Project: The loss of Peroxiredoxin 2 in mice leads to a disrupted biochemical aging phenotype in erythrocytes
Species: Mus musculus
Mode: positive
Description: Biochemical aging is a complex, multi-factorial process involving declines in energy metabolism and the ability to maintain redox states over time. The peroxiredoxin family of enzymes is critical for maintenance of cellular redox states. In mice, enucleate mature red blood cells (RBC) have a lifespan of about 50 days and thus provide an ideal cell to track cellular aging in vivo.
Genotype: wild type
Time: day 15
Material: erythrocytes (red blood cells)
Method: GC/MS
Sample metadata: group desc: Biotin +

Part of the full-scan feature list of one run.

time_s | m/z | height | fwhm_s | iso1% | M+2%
636 | 78.0 | 2.3e5 | 1 | - | -
636 | 55.1 | 2.1e5 | 1 | - | -
636 | 71.0 | 2.0e5 | 1 | - | -
636 | 77.1 | 1.9e5 | 2 | - | -
636 | 56.1 | 1.3e5 | 1 | - | -
636 | 119.0 | 1.2e5 | 1 | - | -
636 | 69.1 | 1.2e5 | 1 | - | -
636 | 89.9 | 1.2e5 | 2 | - | -
636 | 78.8 | 1.1e5 | 1 | - | -
636 | 118.1 | 9.1e4 | 2 | - | -
636 | 102.7 | 7.5e4 | 2 | - | -
636 | 83.2 | 7.1e4 | 1 | - | -
636 | 85.1 | 7.0e4 | 2 | - | -
636 | 134.3 | 6.9e4 | 1 | - | -
637 | 133.2 | 2.1e5 | 1 | - | -
637 | 116.9 | 1.0e5 | 2 | - | -
637 | 66.1 | 6.0e4 | 5 | - | -
637 | 148.1 | 7.2e4 | 2 | - | -
637 | 72.0 | 6.8e4 | 4 | - | -
637 | 149.2 | 6.1e4 | 1 | - | -
639 | 148.9 | 6.8e4 | 1 | - | -
640 | 146.5 | 8.3e4 | 2 | - | -
640 | 209.2 | 1.0e5 | 7 | - | -
640 | 281.2 | 9.3e4 | 1 | - | -
640 | 206.4 | 1.5e5 | 2 | - | -
641 | 96.1 | 8.2e4 | 1 | - | -
642 | 149.0 | 6.8e4 | 2 | - | -
643 | 153.8 | 1.5e5 | 2 | - | -
643 | 154.3 | 1.2e5 | 2 | - | -
643 | 254.3 | 6.5e4 | 2 | - | -
644 | 55.1 | 9.6e4 | 2 | - | -
644 | 67.1 | 5.9e4 | 1 | - | -
644 | 155.3 | 5.9e4 | 2 | - | -
644 | 100.1 | 1.4e5 | 2 | - | -
644 | 228.3 | 1.2e5 | 1 | 21 | -
644 | 146.4 | 1.1e5 | 3 | - | -
644 | 191.1 | 8.7e4 | 2 | - | -
644 | 214.2 | 8.2e4 | 1 | - | -
644 | 57.1 | 7.8e4 | 2 | - | -
644 | 101.1 | 7.2e4 | 2 | - | -
644 | 56.2 | 6.2e4 | 1 | - | -
644 | 230.2 | 2.6e5 | 1 | 16 | -
644 | 72.2 | 2.3e5 | 1 | - | -
644 | 316.4 | 1.9e5 | 1 | - | -
644 | 173.4 | 1.3e5 | 1 | - | -
644 | 59.1 | 1.2e5 | 2 | - | -
644 | 131.2 | 1.1e5 | 1 | - | -
644 | 200.3 | 1.1e5 | 1 | - | -
644 | 133.1 | 1.1e5 | 2 | - | -
644 | 86.1 | 1.0e5 | 1 | - | -
644 | 218.2 | 8.2e4 | 1 | - | -
644 | 71.3 | 7.4e4 | 1 | - | -
644 | 84.2 | 7.4e4 | 1 | - | -
644 | 217.3 | 7.4e4 | 1 | - | -
644 | 99.7 | 7.1e4 | 1 | - | -
646 | 149.1 | 7.3e4 | 1 | - | -
646 | 221.1 | 9.0e4 | 2 | - | -
647 | 209.1 | 1.2e5 | 1 | - | -
647 | 96.1 | 7.7e4 | 1 | - | -
648 | 206.3 | 9.6e4 | 3 | - | -
648 | 148.2 | 8.7e4 | 5 | - | -
649 | 206.4 | 1.2e5 | 1 | - | -
649 | 190.8 | 7.2e4 | 2 | - | -
650 | 132.8 | 7.6e4 | 2 | - | -
650 | 209.2 | 9.8e4 | 3 | - | -
652 | 73.9 | 8.7e4 | 1 | - | -
652 | 190.7 | 6.1e4 | 3 | - | -
653 | 299.3 | 9.0e4 | 2 | - | -
653 | 74.3 | 8.5e4 | 2 | - | -
653 | 300.2 | 6.5e4 | 1 | - | -
653 | 76.3 | 6.0e4 | 3 | - | -
653 | 117.2 | 6.3e4 | 1 | - | -
653 | 96.1 | 6.6e4 | 1 | - | -
654 | 77.1 | 8.2e4 | 6 | - | -
654 | 146.2 | 7.1e4 | 3 | - | -
654 | 75.9 | 6.6e4 | 1 | - | -
654 | 206.6 | 2.0e5 | 2 | - | -
655 | 191.2 | 8.8e4 | 6 | 17 | -
655 | 69.1 | 7.6e4 | 2 | - | -
655 | 76.9 | 8.2e4 | 3 | - | -
656 | 209.4 | 7.7e4 | 3 | - | -
656 | 72.2 | 9.3e4 | 2 | - | -
656 | 206.2 | 7.0e4 | 2 | - | -
656 | 133.0 | 6.7e4 | 3 | - | -
657 | 299.2 | 1.0e5 | 1 | - | -
658 | 149.1 | 1.6e5 | 1 | - | -
658 | 148.2 | 8.9e4 | 2 | - | -
660 | 204.3 | 8.2e4 | 1 | - | -
660 | 72.3 | 8.5e4 | 2 | - | -
660 | 132.9 | 6.7e4 | 1 | - | -
661 | 299.0 | 6.5e4 | 1 | - | -
661 | 206.4 | 8.0e4 | 4 | - | -
662 | 281.1 | 1.1e5 | 4 | 30 | -
662 | 133.2 | 6.8e4 | 3 | - | -
664 | 72.6 | 1.1e5 | 2 | - | -
667 | 77.0 | 8.4e4 | 11 | - | -
668 | 299.1 | 8.2e4 | 2 | 27 | -
668 | 147.6 | 1.2e5 | 1 | - | -
669 | 96.2 | 7.4e4 | 2 | - | -
669 | 191.0 | 8.7e4 | 2 | - | -
670 | 74.1 | 6.8e4 | 7 | - | -
670 | 206.4 | 1.0e5 | 3 | - | -
670 | 72.7 | 1.7e5 | 2 | - | -
672 | 146.1 | 6.3e4 | 4 | - | -
673 | 281.1 | 1.2e5 | 3 | - | -
673 | 191.1 | 7.5e4 | 2 | - | -
674 | 77.4 | 6.0e4 | 3 | - | -
674 | 206.5 | 1.4e5 | 2 | - | -
675 | 77.0 | 8.2e4 | 2 | - | -
675 | 206.2 | 7.6e4 | 3 | - | -
676 | 96.1 | 6.8e4 | 4 | - | -
676 | 267.2 | 6.1e4 | 3 | - | -
677 | 191.0 | 1.1e5 | 2 | - | -
677 | 72.3 | 1.0e5 | 1 | - | -
678 | 146.7 | 1.1e5 | 3 | - | -
679 | 208.1 | 1.4e5 | 3 | - | -
680 | 221.2 | 6.2e4 | 1 | - | -
681 | 299.1 | 1.8e5 | 1 | - | -
681 | 115.2 | 1.7e5 | 1 | - | -
681 | 128.4 | 1.0e5 | 2 | - | -
681 | 311.5 | 9.0e4 | 2 | - | -
681 | 98.4 | 8.1e4 | 2 | - | -
681 | 67.1 | 7.6e4 | 2 | - | -
681 | 135.2 | 7.1e4 | 1 | - | -
681 | 300.2 | 7.0e4 | 1 | 33 | -
681 | 159.1 | 6.3e4 | 1 | - | -
681 | 114.3 | 6.1e4 | 3 | - | -
681 | 312.4 | 2.8e5 | 1 | - | -
681 | 69.1 | 2.3e5 | 2 | - | -
681 | 72.0 | 2.1e5 | 1 | - | -
681 | 57.1 | 2.0e5 | 1 | - | -
681 | 130.3 | 1.8e5 | 1 | - | -
681 | 201.2 | 1.6e5 | 1 | 8 | -
681 | 133.1 | 1.5e5 | 1 | - | -
681 | 95.1 | 1.3e5 | 1 | - | -
681 | 71.2 | 1.3e5 | 1 | - | -
681 | 83.2 | 1.1e5 | 1 | - | -
681 | 285.3 | 1.1e5 | 2 | - | -
681 | 81.4 | 1.0e5 | 1 | - | -
681 | 56.1 | 9.2e4 | 2 | - | -
681 | 96.0 | 9.1e4 | 2 | - | -
681 | 269.4 | 8.4e4 | 1 | 26 | -
681 | 59.1 | 8.1e4 | 1 | - | -
681 | 143.1 | 7.9e4 | 2 | - | -
681 | 149.2 | 7.8e4 | 3 | - | -
681 | 283.2 | 7.2e4 | 2 | 18 | -
681 | 310.5 | 7.0e4 | 1 | - | -
681 | 328.4 | 6.6e4 | 1 | - | -
681 | 144.3 | 6.5e4 | 1 | - | -
681 | 93.1 | 6.3e4 | 2 | - | -
682 | 70.0 | 7.0e4 | 1 | - | -
682 | 97.1 | 6.8e4 | 2 | - | -
682 | 54.3 | 6.0e4 | 1 | - | -
683 | 193.1 | 6.3e4 | 2 | - | -
683 | 281.2 | 1.0e5 | 4 | - | -
684 | 146.6 | 9.6e4 | 2 | - | -
684 | 209.1 | 1.3e5 | 2 | - | -
685 | 132.9 | 7.4e4 | 2 | - | -
685 | 204.9 | 6.1e4 | 1 | - | -
686 | 206.5 | 1.3e5 | 5 | - | -
686 | 66.2 | 6.1e4 | 2 | - | -
687 | 299.0 | 1.7e5 | 3 | - | -
687 | 206.1 | 8.8e4 | 4 | - | -
687 | 148.1 | 8.4e4 | 2 | - | -
688 | 77.2 | 6.4e4 | 2 | - | -
689 | 133.1 | 9.2e4 | 4 | - | -
690 | 131.3 | 6.2e4 | 2 | - | -
691 | 100.1 | 6.1e4 | 2 | - | -
691 | 69.2 | 6.3e4 | 2 | - | -
691 | 67.0 | 6.2e4 | 1 | - | -
692 | 193.0 | 6.4e4 | 4 | - | -
692 | 305.2 | 2.1e5 | 1 | - | -
692 | 318.1 | 1.1e5 | 2 | 35 | -
692 | 306.2 | 8.2e4 | 1 | - | -
692 | 203.8 | 6.4e4 | 2 | - | -
692 | 131.0 | 5.9e4 | 1 | - | -
692 | 191.1 | 1.5e5 | 1 | - | -
692 | 217.1 | 1.4e5 | 1 | 12 | -
692 | 72.2 | 8.4e4 | 3 | - | -
692 | 96.2 | 8.2e4 | 2 | - | -
692 | 129.2 | 7.3e4 | 2 | - | -
692 | 146.3 | 7.1e4 | 2 | - | -
692 | 148.2 | 6.7e4 | 6 | - | -
692 | 204.5 | 6.0e4 | 2 | - | -
694 | 281.2 | 1.1e5 | 7 | - | -
694 | 211.2 | 6.5e4 | 1 | - | -
694 | 95.8 | 7.6e4 | 2 | - | -
696 | 301.1 | 6.8e4 | 1 | - | -
696 | 146.4 | 6.8e4 | 1 | - | -
696 | 209.1 | 8.9e4 | 3 | - | -
696 | 298.5 | 6.3e4 | 2 | - | -
696 | 206.6 | 2.1e5 | 2 | - | -
697 | 70.2 | 1.4e5 | 1 | - | -
697 | 56.2 | 1.5e5 | 2 | - | -
697 | 88.9 | 8.7e4 | 2 | - | -
697 | 117.7 | 8.4e4 | 1 | - | -
697 | 115.0 | 8.2e4 | 2 | - | -
697 | 118.5 | 6.6e4 | 2 | - | -
697 | 119.1 | 2.2e5 | 1 | - | -
697 | 78.1 | 2.1e5 | 1 | - | -
